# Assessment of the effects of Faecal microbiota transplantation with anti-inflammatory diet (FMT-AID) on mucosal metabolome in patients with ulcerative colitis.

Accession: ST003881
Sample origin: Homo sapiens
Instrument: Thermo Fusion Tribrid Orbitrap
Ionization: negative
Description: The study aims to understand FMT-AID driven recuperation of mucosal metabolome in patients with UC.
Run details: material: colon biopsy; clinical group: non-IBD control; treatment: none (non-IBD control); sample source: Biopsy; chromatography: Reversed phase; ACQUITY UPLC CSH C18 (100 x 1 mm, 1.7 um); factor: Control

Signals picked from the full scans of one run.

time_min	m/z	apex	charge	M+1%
8.42	164.043	8.1e3	-	-
8.45	359.125	1.1e5	1	19
8.45	171.103	8.7e4	-	-
8.45	243.124	2.5e4	-	-
8.45	241.073	2.1e4	-	-
8.45	213.075	1.2e4	-	-
8.45	295.119	1.0e4	-	-
8.45	254.054	6.5e3	-	-
8.48	211.098	3.0e4	-	-
8.48	243.033	2.9e4	-	-
8.48	289.130	1.7e4	-	-
8.48	814.385	1.2e4	-	-
8.48	199.007	1.2e4	-	-
8.48	203.129	1.1e4	-	-
8.48	253.108	1.1e4	-	-
8.48	266.538	1.0e4	-	-
8.48	452.150	9.5e3	-	-
8.48	109.029	6.7e3	-	-
8.51	172.991	7.6e4	-	-
8.51	322.115	3.5e4	-	-
8.51	194.906	2.2e4	-	-
8.51	245.140	1.4e4	-	-
8.51	320.886	1.3e4	-	-
8.51	112.023	1.1e4	-	-
8.51	317.151	9.9e3	-	-
8.51	112.988	8.9e3	-	-
8.51	268.955	8.8e3	-	-
8.51	289.934	8.1e3	-	-
8.54	267.124	2.7e4	-	-
8.54	772.338	1.9e4	1	36
8.54	203.499	1.6e4	-	-
8.54	171.947	1.3e4	-	-
8.54	153.003	8.7e3	-	-
8.54	162.056	8.5e3	-	-
8.54	375.878	7.2e3	-	-
8.54	203.087	6.1e3	-	-
8.57	289.166	5.1e4	-	-
8.57	171.012	4.7e4	-	-
8.57	185.082	3.5e4	-	-
8.57	199.098	2.8e4	-	-
8.57	165.979	1.7e4	-	-
8.57	155.071	1.6e4	-	-
8.57	275.150	1.3e4	-	-
8.57	388.874	9.7e3	-	-
8.57	327.921	8.4e3	-	-
8.57	156.996	6.6e3	-	-
8.57	166.994	6.4e3	-	-
8.57	100.922	5.9e3	-	-
8.57	302.899	5.6e3	-	-
8.60	146.923	5.3e4	-	-
8.60	360.239	1.8e4	-	-
8.60	114.990	1.4e4	-	-
8.60	236.026	9.9e3	-	-
8.60	311.935	9.6e3	-	-
8.60	112.972	8.7e3	-	-
8.60	324.882	8.0e3	-	-
8.60	251.031	7.7e3	-	-
8.60	307.891	7.3e3	-	-
8.60	281.249	7.2e3	-	-
8.63	440.889	3.1e4	-	-
8.63	257.049	2.6e4	-	-
8.63	273.135	2.4e4	-	-
8.63	232.915	2.0e4	-	-
8.63	300.902	1.7e4	-	-
8.63	253.919	1.4e4	-	-
8.63	576.864	1.3e4	-	-
8.63	130.929	1.3e4	-	-
8.63	145.942	9.4e3	-	-
8.63	365.197	8.2e3	-	-
8.63	113.061	7.5e3	-	-
8.63	420.907	7.1e3	-	-
8.63	153.056	6.4e3	-	-
8.63	265.951	6.3e3	-	-
8.66	154.974	3.3e4	-	-
8.66	508.877	1.9e4	-	-
8.66	259.010	1.2e4	-	-
8.66	104.929	9.0e3	-	-
8.66	222.950	8.7e3	-	-
8.66	183.030	8.4e3	-	-
8.66	132.868	8.1e3	-	-
8.66	246.937	7.7e3	-	-
8.66	252.904	7.4e3	-	-
8.66	323.029	6.2e3	-	-
8.69	378.919	1.0e5	-	-
8.69	152.035	6.5e4	-	-
8.69	90.994	3.3e4	-	-
8.69	452.923	2.7e4	-	-
8.69	322.887	1.9e4	-	-
8.69	241.108	1.4e4	-	-
8.69	189.113	1.1e4	-	-
8.69	218.972	1.0e4	-	-
8.69	266.919	9.6e3	-	-
8.69	223.028	8.6e3	-	-
8.69	164.072	8.6e3	-	-
8.69	241.039	8.3e3	-	-
8.72	159.103	7.0e4	-	-
8.72	362.219	5.1e4	-	-
8.72	446.906	4.8e4	-	-
8.72	198.932	3.1e4	-	-
8.72	178.051	2.0e4	-	-
8.72	330.899	1.6e4	-	-
8.72	259.934	1.3e4	-	-
8.72	180.900	1.2e4	-	-
8.72	464.879	1.2e4	-	-
8.72	239.093	1.1e4	-	-
8.72	407.208	9.7e3	-	-
8.72	354.957	9.6e3	-	-
8.72	442.894	9.5e3	-	-
8.72	167.071	8.8e3	-	-
8.72	392.870	5.8e3	-	-
8.75	163.040	5.6e4	-	-
8.75	444.193	3.8e4	-	-
8.75	471.211	3.0e4	-	-
8.75	181.064	2.4e4	-	-
8.75	187.040	1.5e4	-	-
8.75	349.907	1.3e4	-	-
8.75	172.958	1.2e4	-	-
8.75	411.120	9.0e3	-	-
8.75	328.890	8.8e3	-	-
8.75	169.014	8.4e3	-	-
8.75	313.120	7.4e3	-	-
8.75	199.001	6.6e3	-	-
8.78	316.948	9.8e4	-	-
8.78	390.874	1.7e4	-	-
8.78	207.066	9.6e3	-	-
8.78	343.213	9.2e3	-	-
8.78	266.053	8.8e3	-	-
8.81	491.138	5.2e4	-	-
8.81	194.924	5.0e4	-	-
8.81	422.182	4.7e4	-	-
8.81	232.561	3.8e4	-	-
8.81	395.163	3.3e4	-	-
8.81	104.954	2.4e4	-	-
8.81	102.933	2.2e4	-	-
8.81	262.912	2.0e4	-	-
8.81	292.987	1.1e4	-	-
8.81	246.062	8.0e3	-	-
8.81	482.877	6.0e3	-	-
8.84	190.928	1.1e5	-	-
8.84	265.108	2.6e4	-	-
8.84	299.919	1.6e4	-	-
8.84	260.902	1.4e4	-	-
8.84	148.939	1.3e4	-	-
8.84	374.907	1.2e4	-	-
8.84	209.095	1.1e4	-	-
8.84	249.964	9.3e3	-	-
8.84	271.228	7.4e3	-	-
8.84	114.056	7.2e3	-	-
8.87	140.986	6.9e4	-	-
8.87	102.957	6.8e4	-	-
8.87	387.239	4.8e4	-	-
8.87	146.938	4.7e4	-	-
8.87	246.075	3.8e4	-	-
8.87	306.919	1.9e4	-	-
8.87	368.890	1.3e4	-	-
8.87	582.881	1.3e4	-	-
8.87	100.926	1.2e4	-	-
8.87	379.922	9.1e3	-	-
8.87	218.963	9.1e3	-	-
8.87	247.065	7.8e3	-	-
8.87	234.912	7.8e3	-	-
8.87	146.983	7.6e3	-	-
8.87	243.160	6.2e3	-	-
8.89	294.986	1.0e5	-	-
8.89	248.980	9.4e4	-	-
8.89	91.013	4.1e4	-	-
8.89	185.038	2.2e4	-	-
8.89	213.113	2.1e4	-	-
8.89	725.355	1.9e4	-	-
8.89	303.182	1.4e4	-	-
8.89	458.862	1.4e4	-	-
8.89	160.977	1.2e4	-	-
8.89	84.990	1.2e4	-	-
8.89	112.988	1.1e4	-	-
8.89	176.952	9.9e3	-	-
8.89	245.565	8.4e3	-	-
8.89	132.012	7.6e3	-	-
8.92	223.098	8.0e4	1	11
8.92	384.936	4.8e4	-	-
8.92	421.187	4.2e4	-	-
8.92	231.052	3.9e4	-	-
8.92	346.051	3.0e4	-	-
8.92	189.932	2.4e4	-	-
8.92	238.932	2.2e4	-	-
8.92	287.612	1.7e4	-	-
8.92	289.166	1.5e4	-	-
8.92	68.996	9.6e3	-	-
8.92	181.087	9.0e3	-	-
8.92	112.972	7.5e3	-	-
8.92	71.014	6.5e3	-	-
8.95	385.187	3.9e4	-	-
8.95	240.052	3.7e4	-	-
8.95	328.904	3.6e4	-	-
8.95	239.129	3.5e4	-	-
8.95	339.181	2.6e4	-	-
8.95	326.904	2.6e4	-	-
8.95	213.015	2.1e4	-	-
8.95	302.198	1.9e4	-	-
8.95	520.911	1.2e4	-	-
8.95	183.081	8.7e3	-	-
8.98	154.990	5.3e4	-	-
8.98	514.894	2.7e4	-	-
8.98	394.891	2.2e4	-	-
8.98	209.118	1.4e4	-	-
8.98	257.140	1.3e4	-	-
8.98	112.988	1.2e4	-	-
8.98	398.887	1.2e4	-	-
8.98	362.941	8.9e3	-	-
8.98	203.087	7.6e3	-	-
8.98	334.907	7.6e3	-	-
9.01	166.051	3.7e4	-	-
9.01	376.234	3.1e4	-	-
9.01	183.103	3.0e4	-	-
9.01	287.150	2.9e4	-	-
9.01	258.916	2.9e4	-	-
9.01	450.207	2.1e4	-	-
9.01	225.113	1.7e4	-	-
9.01	246.577	9.4e3	-	-
9.01	196.922	8.8e3	-	-
9.01	267.546	7.2e3	-	-
9.04	253.108	6.3e4	-	-
9.04	395.183	5.9e4	-	-
9.04	353.161	5.8e4	-	-
9.04	260.916	4.7e4	-	-
9.04	209.082	3.2e4	-	-
9.04	148.919	2.6e4	-	-
9.04	396.891	2.4e4	-	-
9.04	200.129	1.8e4	-	-
9.04	283.155	1.7e4	-	-
9.04	166.998	1.6e4	-	-
9.04	299.031	1.3e4	-	-
9.04	102.949	1.0e4	-	-
9.04	156.996	8.4e3	-	-
9.07	483.235	7.1e4	-	-
9.07	158.978	6.2e4	-	-
9.07	213.964	4.9e4	-	-
9.07	381.228	4.5e4	-	-
9.07	91.013	3.3e4	-	-
9.07	179.071	1.5e4	-	-
9.07	413.255	1.3e4	-	-
9.07	130.929	1.3e4	-	-
9.07	429.195	1.1e4	-	-
9.07	102.938	9.8e3	-	-
9.07	233.067	9.0e3	-	-
9.07	288.937	8.3e3	-	-
9.07	531.290	7.8e3	-	-
9.10	146.923	6.0e4	-	-
9.10	367.159	4.2e4	-	-
9.10	230.997	3.5e4	-	-
9.10	512.269	3.3e4	-	-
9.10	417.213	2.3e4	-	-
9.10	407.207	2.2e4	-	-
9.10	238.078	1.7e4	-	-
9.10	527.250	1.7e4	-	-
9.10	197.020	1.3e4	-	-
9.10	207.968	9.2e3	-	-
9.10	333.135	8.5e3	-	-
9.13	169.087	9.2e4	1	10
9.13	316.213	3.4e4	-	-
9.13	226.966	2.7e4	-	-
9.13	475.198	2.3e4	-	-
9.13	267.088	2.0e4	-	-
9.13	313.202	1.8e4	-	-
9.13	496.275	1.5e4	-	-
9.13	532.303	1.4e4	-	-
9.13	281.176	1.4e4	-	-
9.13	598.274	1.1e4	-	-
9.13	323.125	8.2e3	-	-
9.13	255.160	7.8e3	-	-
9.16	231.932	1.0e5	-	-
9.16	431.171	1.0e5	-	-
9.16	325.166	7.3e4	1	24
9.16	530.287	3.4e4	-	-
9.16	289.070	1.9e4	-	-
9.16	255.073	1.9e4	-	-
9.16	203.129	1.3e4	-	-
9.16	240.075	1.0e4	-	-
9.16	518.287	8.1e3	-	-
9.19	429.213	8.4e4	-	-
9.19	237.114	5.8e4	-	-
9.19	417.190	5.5e4	-	-
9.19	393.166	5.5e4	-	-
9.19	340.015	4.1e4	-	-
9.19	625.262	3.3e4	-	-
9.19	371.244	2.9e4	-	-
9.19	199.134	2.7e4	-	-
9.19	211.134	2.4e4	-	-
9.19	383.208	2.4e4	-	-
9.19	232.932	1.3e4	-	-
9.19	207.012	1.1e4	-	-
9.22	289.106	6.1e4	-	-
9.22	241.145	5.9e4	-	-
9.22	357.093	4.4e4	-	-
9.22	317.197	4.1e4	-	-
9.22	225.150	3.9e4	-	-
9.22	294.171	3.4e4	-	-
9.22	426.226	3.3e4	-	-
9.22	293.180	3.0e4	-	-
9.22	129.936	3.0e4	-	-
9.22	357.062	2.1e4	-	-
9.22	291.160	1.9e4	-	-
9.22	415.270	1.7e4	-	-
9.22	385.179	1.4e4	-	-
9.22	117.925	1.0e4	-	-
9.22	479.297	1.0e4	-	-
9.25	227.129	5.1e4	-	-
9.25	411.239	2.9e4	-	-
9.25	90.994	2.6e4	-	-
9.25	221.118	1.9e4	-	-
9.25	201.056	1.7e4	-	-
9.25	217.145	1.3e4	-	-
9.25	201.150	1.3e4	-	-
9.25	188.951	1.2e4	-	-
9.25	257.176	8.9e3	-	-
9.25	101.941	8.6e3	-	-
9.28	272.187	8.4e4	-	-
9.28	173.926	4.9e4	-	-
9.28	431.229	4.3e4	-	-
9.28	297.135	2.5e4	-	-
9.28	399.203	2.3e4	-	-
9.28	271.155	1.8e4	-	-
9.28	505.203	1.6e4	-	-
9.28	279.124	1.6e4	-	-
9.28	435.200	1.6e4	-	-
9.28	380.121	1.4e4	-	-
9.28	469.154	1.3e4	-	-
9.28	420.260	1.1e4	-	-
9.28	195.066	1.1e4	-	-
9.28	432.224	9.6e3	-	-
9.28	508.277	7.9e3	-	-
9.28	245.565	7.8e3	-	-
9.31	407.240	7.4e4	-	-
9.31	429.250	5.9e4	1	23
9.31	294.184	5.2e4	-	-
9.31	405.205	3.1e4	-	-
9.31	419.221	1.9e4	-	-
9.31	473.182	1.7e4	-	-
9.31	224.062	1.6e4	-	-
9.31	519.219	1.4e4	-	-
9.31	291.164	1.1e4	-	-
9.31	159.947	1.1e4	-	-
9.31	142.929	1.0e4	-	-
9.31	337.166	8.6e3	-	-
9.34	177.092	4.3e4	-	-
9.34	239.093	2.6e4	-	-
9.34	235.098	2.6e4	-	-
9.34	397.221	1.8e4	-	-
9.34	315.128	1.7e4	-	-
9.37	173.118	1.1e5	-	-
9.37	389.192	1.1e5	-	-
9.37	487.193	8.0e4	-	-
9.37	431.171	7.5e4	-	-
9.37	481.176	5.7e4	-	-
9.37	269.140	5.4e4	-	-
9.37	209.082	3.4e4	-	-
9.37	327.218	2.6e4	-	-
9.37	301.166	1.5e4	-	-
9.37	499.293	1.0e4	-	-
9.40	233.118	1.0e5	-	-
9.40	646.189	7.2e4	1	45
9.40	419.185	5.9e4	-	-
9.40	335.223	5.1e4	-	-
9.40	389.210	3.0e4	-	-
9.40	658.173	2.8e4	-	-
9.40	441.250	2.3e4	-	-
9.40	632.173	1.9e4	-	-
9.43	421.221	6.2e4	-	-
9.43	195.103	3.5e4	-	-
9.43	467.240	2.6e4	-	-
9.43	247.171	2.5e4	-	-
9.43	239.060	2.1e4	-	-
9.43	404.265	1.8e4	-	-
9.46	227.048	9.8e4	-	-
9.46	430.208	9.1e4	-	-
9.46	499.164	5.9e4	-	-
9.46	223.134	3.8e4	-	-
9.46	229.045	3.4e4	-	-
9.46	405.187	3.4e4	-	-
9.46	185.118	2.7e4	-	-
9.46	355.249	2.6e4	-	-
9.46	267.160	2.4e4	-	-
9.49	785.475	7.8e4	1	39
9.49	191.108	7.0e4	-	-
9.49	354.228	3.6e4	-	-
9.49	837.552	3.3e4	1	63
9.49	105.062	2.8e4	-	-
9.49	795.503	2.8e4	-	-
9.49	451.245	2.7e4	-	-
9.49	672.406	2.0e4	-	-
9.49	462.262	1.4e4	-	-
9.49	105.063	1.3e4	-	-
9.49	341.161	1.1e4	-	-
9.52	492.181	9.4e4	1	26
9.52	331.192	5.9e4	1	23
9.52	943.616	4.3e4	-	-
9.52	700.437	4.1e4	1	46
9.52	420.271	4.1e4	-	-
9.52	686.421	3.7e4	-	-
9.52	640.400	2.9e4	-	-
9.52	714.453	2.8e4	-	-
